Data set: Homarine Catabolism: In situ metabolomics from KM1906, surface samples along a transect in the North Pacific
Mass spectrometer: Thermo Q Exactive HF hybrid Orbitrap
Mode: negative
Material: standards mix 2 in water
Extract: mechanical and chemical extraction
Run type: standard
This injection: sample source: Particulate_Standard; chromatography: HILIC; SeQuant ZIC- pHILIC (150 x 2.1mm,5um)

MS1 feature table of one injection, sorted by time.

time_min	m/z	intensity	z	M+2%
17.50	212.134	8.2e4	-	-
17.50	366.927	8.0e4	-	-
17.50	224.877	7.2e4	-	-
17.50	616.789	7.1e4	-	-
17.51	162.955	3.6e5	-	-
17.51	227.057	1.3e5	-	-
17.51	434.838	1.2e5	-	-
17.51	518.849	8.1e4	-	-
17.53	130.040	4.0e5	-	-
17.53	81.045	3.9e5	-	-
17.53	124.050	3.6e5	-	-
17.53	82.040	3.6e5	-	-
17.53	95.024	3.5e5	-	-
17.53	133.051	3.3e5	-	-
17.53	107.024	3.2e5	-	-
17.53	150.066	3.1e5	-	-
17.53	121.040	2.6e5	-	-
17.53	108.019	2.5e5	-	-
17.53	138.066	2.4e5	-	-
17.53	139.937	2.0e5	-	-
17.53	187.062	1.8e5	-	-
17.53	348.902	1.4e5	-	-
17.53	164.951	1.3e5	-	-
17.53	400.825	1.3e5	-	-
17.53	322.848	1.2e5	-	-
17.53	74.023	1.1e5	-	-
17.53	123.019	1.0e5	-	-
17.53	560.794	8.5e4	-	-
17.53	72.008	5.7e4	-	-
17.55	109.941	2.9e5	-	-
17.55	378.843	2.3e5	-	-
17.55	270.925	2.0e5	-	-
17.55	337.898	1.2e5	-	-
17.55	211.912	1.1e5	-	-
17.55	544.736	1.1e5	-	-
17.55	204.989	8.1e4	-	-
17.55	347.025	7.1e4	-	-
17.56	316.869	3.6e5	-	-
17.56	252.915	2.8e5	-	-
17.56	376.836	2.3e5	-	-
17.56	478.790	1.4e5	-	-
17.56	500.772	1.3e5	-	-
17.56	456.821	1.3e5	-	-
17.56	192.022	9.2e4	-	-
17.56	325.184	9.0e4	-	-
17.56	419.846	7.6e4	-	-
17.56	252.924	6.8e4	-	-
17.56	136.941	5.7e4	-	-
17.58	271.865	1.8e5	-	-
17.58	342.865	1.5e5	-	-
17.58	98.955	1.2e5	-	-
17.58	143.070	8.1e4	-	-
17.58	174.937	7.3e4	-	-
17.58	440.872	6.3e4	-	-
17.58	138.940	5.9e4	-	-
17.58	123.998	5.6e4	-	-
17.59	420.843	2.3e5	-	-
17.59	522.754	1.5e5	-	-
17.59	372.970	9.7e4	-	-
17.59	294.993	9.6e4	-	-
17.59	227.201	7.0e4	-	-
17.59	112.936	6.2e4	-	-
17.59	112.984	5.4e4	-	-
17.61	92.024	3.9e5	-	-
17.61	82.029	3.6e5	-	-
17.61	148.051	3.4e5	-	-
17.61	136.050	2.9e5	-	-
17.61	110.035	2.3e5	-	-
17.61	163.062	2.3e5	-	-
17.61	134.035	2.3e5	-	-
17.61	131.035	1.8e5	-	-
17.61	161.045	1.6e5	-	-
17.61	114.018	1.2e5	-	-
17.61	338.895	1.1e5	-	-
17.61	227.050	1.1e5	-	-
17.61	135.035	7.2e4	-	-
17.61	588.700	5.3e4	-	-
17.61	416.872	4.9e4	-	-
17.62	396.970	1.2e5	-	-
17.62	61.036	6.1e4	-	-
17.64	96.968	1.1e5	-	-
17.64	388.820	9.6e4	-	-
17.64	146.024	7.8e4	-	-
17.64	413.879	6.9e4	-	-
17.64	276.847	6.3e4	-	-
17.65	474.842	1.8e5	-	-
17.65	311.169	1.2e5	-	-
17.67	472.951	1.3e5	3	-
17.67	174.946	6.8e4	-	-
17.68	414.876	2.3e5	-	-
17.68	396.865	1.7e5	-	-
17.68	474.947	5.8e4	-	-
17.70	212.131	1.2e5	-	-
17.70	475.842	6.7e4	-	-
17.73	61.001	2.3e5	-	-
17.73	148.112	9.1e4	-	-
17.75	186.933	6.8e4	-	-
17.75	293.176	5.5e4	-	-
17.76	144.974	9.9e4	-	-
17.76	67.029	8.4e4	-	-
17.76	138.986	4.8e4	-	-
17.78	257.925	1.1e5	-	-
17.78	259.921	6.8e4	-	-
17.78	415.875	6.0e4	-	-
17.78	129.018	5.8e4	-	-
17.78	116.933	4.6e4	-	-
17.79	61.000	3.0e5	-	-
17.81	240.871	5.3e4	-	-
17.82	280.903	6.1e4	-	-
17.86	118.040	2.5e5	-	-
17.86	133.040	9.9e4	-	-
17.86	184.967	5.5e4	-	-
17.86	120.019	5.4e4	-	-
17.86	197.957	4.9e4	-	-
17.86	100.003	4.8e4	-	-
17.87	329.030	1.8e5	-	-
17.87	210.972	7.8e4	-	-
17.87	187.097	7.2e4	-	-
17.87	235.121	6.1e4	-	-
17.87	536.817	5.5e4	-	-
17.89	237.124	8.9e4	-	-
17.89	129.029	6.2e4	-	-
17.89	185.154	5.9e4	-	-
17.92	220.936	4.9e4	-	-
17.93	128.034	5.6e4	-	-
17.95	214.081	4.0e5	-	-
17.95	81.045	2.3e5	-	-
17.95	82.040	2.0e5	-	-
17.95	138.030	8.4e4	-	-
17.95	108.055	7.6e4	-	-
17.95	146.024	7.4e4	-	-
17.95	123.019	7.1e4	-	-
17.95	203.093	5.8e4	-	-
17.95	191.093	5.4e4	-	-
17.95	158.016	4.9e4	-	-
17.97	108.019	1.9e5	-	-
17.97	61.115	1.5e5	-	-
17.97	69.008	9.8e4	-	-
17.97	84.019	6.8e4	-	-
17.98	312.899	6.7e4	-	-
17.98	399.855	4.9e4	-	-
18.00	357.884	5.5e4	-	-
18.00	99.008	5.1e4	-	-
18.01	61.001	2.8e5	-	-
18.01	185.082	6.5e4	-	-
18.03	294.904	7.0e4	-	-
18.03	359.880	5.5e4	-	-
18.03	102.027	5.5e4	-	-
18.06	227.047	1.0e5	-	-
18.07	141.000	1.9e5	-	-
18.07	114.935	7.9e4	-	-
18.07	227.201	7.1e4	-	-
18.07	227.057	5.9e4	-	-
18.09	82.029	4.1e5	-	-
18.09	105.045	2.7e5	-	-
18.09	66.008	2.3e5	-	-
18.09	138.066	1.5e5	-	-
18.09	97.039	1.3e5	-	-
18.09	186.933	1.1e5	-	-
18.09	366.927	7.8e4	-	-
18.11	86.023	2.4e5	-	-
18.11	65.997	2.0e5	-	-
18.11	138.030	8.1e4	-	-
18.11	206.163	6.5e4	-	-
18.11	164.082	6.2e4	-	-
18.11	115.014	5.6e4	-	-
18.12	297.917	8.0e4	-	-
18.12	112.984	4.8e4	-	-
18.14	205.072	7.5e4	-	-
18.14	160.062	7.0e4	-	-
18.15	136.050	4.1e5	-	-
18.15	163.062	3.8e5	-	-
18.15	120.056	3.7e5	-	-
18.15	133.051	3.1e5	-	-
18.15	150.066	2.4e5	-	-
18.15	175.062	1.9e5	-	-
18.15	189.077	1.8e5	-	-
18.15	173.046	1.3e5	-	-
18.15	173.082	1.2e5	-	-
18.15	190.073	1.0e5	-	-
18.15	140.045	8.7e4	-	-
18.15	178.061	8.3e4	-	-
18.15	166.061	8.1e4	-	-
18.15	191.056	7.8e4	-	-
18.15	193.072	7.0e4	-	-
18.15	415.875	6.6e4	-	-
18.15	179.057	5.0e4	-	-
18.15	104.024	4.7e4	-	-
18.17	131.035	3.9e5	-	-
18.17	318.858	3.7e5	-	-
18.17	121.051	3.4e5	-	-
18.17	105.045	3.0e5	-	-
18.17	171.067	2.9e5	-	-
18.17	130.040	2.8e5	-	-
18.17	118.040	2.8e5	-	-
18.17	159.067	2.6e5	-	-
18.17	187.062	1.5e5	-	-
18.17	149.046	1.4e5	-	-
18.17	133.040	1.3e5	-	-
18.17	144.056	1.3e5	-	-
